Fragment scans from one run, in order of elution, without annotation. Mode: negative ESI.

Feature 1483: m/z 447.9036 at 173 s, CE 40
M/Z,Int.
114.1700,999
219.5412,990
84.0848,956
94.0582,890
71.2212,855
124.9034,825

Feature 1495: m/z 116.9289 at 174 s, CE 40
M/Z,Int.
116.9289,999
99.9261,340
100.9262,20

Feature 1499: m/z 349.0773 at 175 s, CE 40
M/Z,Int.
135.0318,999
267.0746,703
302.2769,141
302.3113,102
325.1288,81
121.9876,76
228.2133,68

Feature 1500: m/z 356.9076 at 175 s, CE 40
M/Z,Int.
59.0140,999
86.3945,658
166.7176,650
177.9698,570
201.8400,548
65.6292,536
65.6331,516
120.8033,498

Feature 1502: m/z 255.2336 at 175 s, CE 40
M/Z,Int.
255.2338,999
50.9656,5

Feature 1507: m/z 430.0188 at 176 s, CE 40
M/Z,Int.
135.0318,999
326.0102,519
108.9565,470
170.8723,466
80.9613,437

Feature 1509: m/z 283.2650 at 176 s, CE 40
M/Z,Int.
283.2651,999
70.8157,10

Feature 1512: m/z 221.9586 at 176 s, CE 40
M/Z,Int.
59.0140,999
177.9680,653
209.9707,109
55.4180,106
133.3244,100

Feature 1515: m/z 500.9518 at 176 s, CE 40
M/Z,Int.
500.9537,999
237.1994,787
135.9879,739
243.1510,708
52.9334,707
328.8835,658
104.1442,617
96.0530,582

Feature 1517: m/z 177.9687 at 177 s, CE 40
M/Z,Int.
59.0141,999
151.9532,39
90.9238,37
91.9316,26
91.9215,22
177.9687,22
150.9339,13
142.8160,11

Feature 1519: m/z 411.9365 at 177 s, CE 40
M/Z,Int.
59.0140,999
235.9749,469
234.9754,187
117.9290,171
252.8544,143
73.0633,141
226.9283,140
225.7609,139
308.0197,127
149.1159,126
252.8224,126
267.1985,122
328.7393,121

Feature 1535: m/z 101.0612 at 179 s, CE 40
M/Z,Int.
101.0611,999
99.9262,631
100.9263,347
100.9339,170

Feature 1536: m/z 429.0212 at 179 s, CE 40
M/Z,Int.
135.0320,999
328.9543,562
177.9439,554
195.1640,530

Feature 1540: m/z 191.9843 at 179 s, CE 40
M/Z,Int.
59.0140,999
107.9266,78
150.9346,26
135.0584,18
141.0695,16

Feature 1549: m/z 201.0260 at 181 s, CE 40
M/Z,Int.
59.0141,999
99.9261,188
201.0264,143
157.0361,61
158.8929,58
159.8941,49
159.0154,44
185.0099,14
58.9020,14

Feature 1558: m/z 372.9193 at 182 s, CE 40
M/Z,Int.
59.0142,999
236.9707,255
174.9356,185
101.1300,184
316.7497,171
67.9337,168
170.1914,153

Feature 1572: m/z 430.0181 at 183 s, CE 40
M/Z,Int.
135.0316,999
267.0722,659
219.6332,343
123.3612,335
145.3823,310
280.3745,301
53.0130,292
105.8307,291

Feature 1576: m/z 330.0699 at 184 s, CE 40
M/Z,Int.
141.3044,999
237.2342,925
134.5396,890
120.8121,876
55.4456,856
87.1183,843
82.8909,831
68.3188,812

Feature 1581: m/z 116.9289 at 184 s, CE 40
M/Z,Int.
116.9289,999
99.9262,335
100.9262,20

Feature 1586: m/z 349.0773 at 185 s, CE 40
M/Z,Int.
135.0318,999
267.0744,726
302.2929,87
62.0024,46

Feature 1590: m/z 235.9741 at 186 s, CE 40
M/Z,Int.
59.0140,999
191.9845,82
235.9743,56
208.9508,25
60.0175,15

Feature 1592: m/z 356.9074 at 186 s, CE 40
M/Z,Int.
302.3041,999
59.0141,713
317.0465,639
313.8674,614
223.8104,613
132.8909,546
305.2771,533
302.7194,529
127.9202,528
312.6752,502

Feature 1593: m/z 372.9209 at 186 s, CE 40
M/Z,Int.
59.0140,999
236.9741,310
115.9208,178
366.4269,171
293.0045,170
193.9635,153
233.8108,147
212.8092,142

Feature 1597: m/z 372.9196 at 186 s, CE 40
M/Z,Int.
59.0141,999
193.9620,247
115.9211,239
359.1778,222
88.0031,196
78.8922,186

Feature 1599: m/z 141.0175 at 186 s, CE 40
M/Z,Int.
59.0140,999
114.1661,124
109.7578,106
91.7592,102
98.8273,98

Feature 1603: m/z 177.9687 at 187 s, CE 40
M/Z,Int.
59.0140,999
90.9238,39
151.9531,37
91.9316,31
177.9680,25
106.0693,11
108.9239,11

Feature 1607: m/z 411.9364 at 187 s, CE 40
M/Z,Int.
59.0140,999
235.9748,366
234.9771,188
117.9288,158
191.9842,158
164.1522,142
116.9288,125
246.8823,116
299.2179,116
258.8052,112

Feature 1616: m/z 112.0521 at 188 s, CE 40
M/Z,Int.
112.0520,999
93.4245,22

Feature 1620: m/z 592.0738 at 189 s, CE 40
M/Z,Int.
135.0313,999
592.0747,764
165.0655,557
209.9596,534
95.0305,513
406.0051,511
269.1018,486
144.9184,476

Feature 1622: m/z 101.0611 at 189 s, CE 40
M/Z,Int.
101.0611,999
52.9794,31

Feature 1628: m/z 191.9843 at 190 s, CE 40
M/Z,Int.
59.0141,999
107.9266,57
174.9010,26
101.1400,17
100.9259,17

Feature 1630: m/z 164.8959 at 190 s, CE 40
M/Z,Int.
164.8963,999
147.8937,48
118.9245,44
140.2848,36
95.3444,31
107.6693,31
72.3991,31

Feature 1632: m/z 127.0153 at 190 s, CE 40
M/Z,Int.
122.0231,999
66.0243,890
63.2607,830
55.8872,804

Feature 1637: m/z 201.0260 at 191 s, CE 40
M/Z,Int.
59.0140,999
99.9261,205
201.0262,116
158.8938,48
157.0360,45
159.8942,41
159.0151,34
95.0312,15
100.9262,15

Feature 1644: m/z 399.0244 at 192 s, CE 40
M/Z,Int.
88.0951,999
164.2472,958
61.3068,879
80.7084,854

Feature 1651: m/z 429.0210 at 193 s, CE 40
M/Z,Int.
135.0319,999
61.2253,454
198.3157,439
105.4251,403
67.7070,381
55.8002,357

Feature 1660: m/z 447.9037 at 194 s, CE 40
M/Z,Int.
68.2118,999
103.0875,975
123.8940,963
68.2864,935
75.7102,914
53.5515,880
53.2578,844
211.9625,829
177.4731,780

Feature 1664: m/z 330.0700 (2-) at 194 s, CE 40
M/Z,Int.
184.0206,999
511.9682,943
80.9645,883
338.8805,869
184.4692,848
186.0550,842
118.0213,733

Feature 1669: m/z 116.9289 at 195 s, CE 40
M/Z,Int.
116.9289,999
99.9262,344
100.9263,18

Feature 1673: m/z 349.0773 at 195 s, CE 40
M/Z,Int.
135.0318,999
267.0746,779
326.9897,102
84.0153,98
93.0508,89
91.0090,85

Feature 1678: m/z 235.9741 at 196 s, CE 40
M/Z,Int.
59.0140,999
191.9846,79
235.9743,46
208.9509,25
60.0174,20

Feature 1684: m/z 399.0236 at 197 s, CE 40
M/Z,Int.
357.0129,999
274.1072,981
84.8703,833
213.1558,828

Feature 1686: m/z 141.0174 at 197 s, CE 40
M/Z,Int.
59.0141,999
73.0723,123

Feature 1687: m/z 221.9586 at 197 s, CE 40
M/Z,Int.
59.0140,999
177.9686,705
129.9054,125
65.9806,115

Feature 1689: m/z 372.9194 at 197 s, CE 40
M/Z,Int.
59.0140,999
174.9358,211
95.1595,174
64.4771,154
89.0286,150
72.5968,150

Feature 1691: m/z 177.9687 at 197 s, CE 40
M/Z,Int.
59.0141,999
90.9239,42
91.9320,33
151.9535,22
177.9684,18
108.9247,16
92.9300,12
55.9957,12

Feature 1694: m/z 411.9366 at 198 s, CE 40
M/Z,Int.
59.0140,999
235.9737,607
289.2318,113
244.5006,101
80.5996,100
118.1687,84

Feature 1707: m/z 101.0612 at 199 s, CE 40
M/Z,Int.
101.0612,999
99.9262,487
100.9262,325
100.9339,138

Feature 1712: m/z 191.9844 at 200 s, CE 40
M/Z,Int.
59.0141,999
107.9265,72
90.9241,27
99.9258,23
174.9011,22
191.9857,20
150.9347,19
91.9319,19
149.9378,18

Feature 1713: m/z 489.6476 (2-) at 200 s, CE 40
M/Z,Int.
71.1839,999
157.4002,990

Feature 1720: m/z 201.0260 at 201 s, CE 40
M/Z,Int.
59.0141,999
99.9262,221
201.0259,139
159.8947,44
157.0363,42
158.8933,41
159.0156,35

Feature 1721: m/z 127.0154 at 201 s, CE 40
M/Z,Int.
110.2416,999
106.5812,918
85.3656,885
69.0054,762

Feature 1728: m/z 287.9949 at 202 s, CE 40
M/Z,Int.
59.0140,999
75.9414,70
87.5082,69
78.4488,68
59.8153,62

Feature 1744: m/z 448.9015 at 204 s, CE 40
M/Z,Int.
302.2929,999
308.9275,451
64.0447,421
344.6645,418
120.9877,379

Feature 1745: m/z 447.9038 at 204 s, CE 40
M/Z,Int.
120.6999,999
64.3123,917
87.2923,914
60.6409,869
241.1331,788

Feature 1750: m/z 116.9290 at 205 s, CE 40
M/Z,Int.
116.9289,999
99.9262,337
100.9263,17

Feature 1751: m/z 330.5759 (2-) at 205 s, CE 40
M/Z,Int.
78.9593,999
377.6977,538
106.9061,522
86.4876,521
553.0776,517
214.6704,508
259.4647,508
95.3532,491
58.1807,448

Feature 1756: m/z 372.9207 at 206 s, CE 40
M/Z,Int.
59.0141,999
193.9637,282
174.9331,205
236.9743,178
167.0998,155
84.0181,154

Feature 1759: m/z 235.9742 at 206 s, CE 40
M/Z,Int.
59.0140,999
191.9846,80
235.9740,53
208.9505,29
60.0175,17

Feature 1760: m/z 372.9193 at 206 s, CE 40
M/Z,Int.
59.0141,999
115.9209,302
174.9339,171
130.8671,170
330.9037,166
72.0080,160
258.8461,157
67.9992,144

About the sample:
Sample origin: Mus musculus
Acquired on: Thermo Q Exactive HF hybrid Orbitrap
Material: anterior cingulate cortex
Genotype: Shank3b knockout
Run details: treatment: KO; sample source: Anterior Cingulate Cortex; chromatography: Reversed phase; Thermo Hypersil GOLD aQ (100 x 2.1mm,1.9um)
Project: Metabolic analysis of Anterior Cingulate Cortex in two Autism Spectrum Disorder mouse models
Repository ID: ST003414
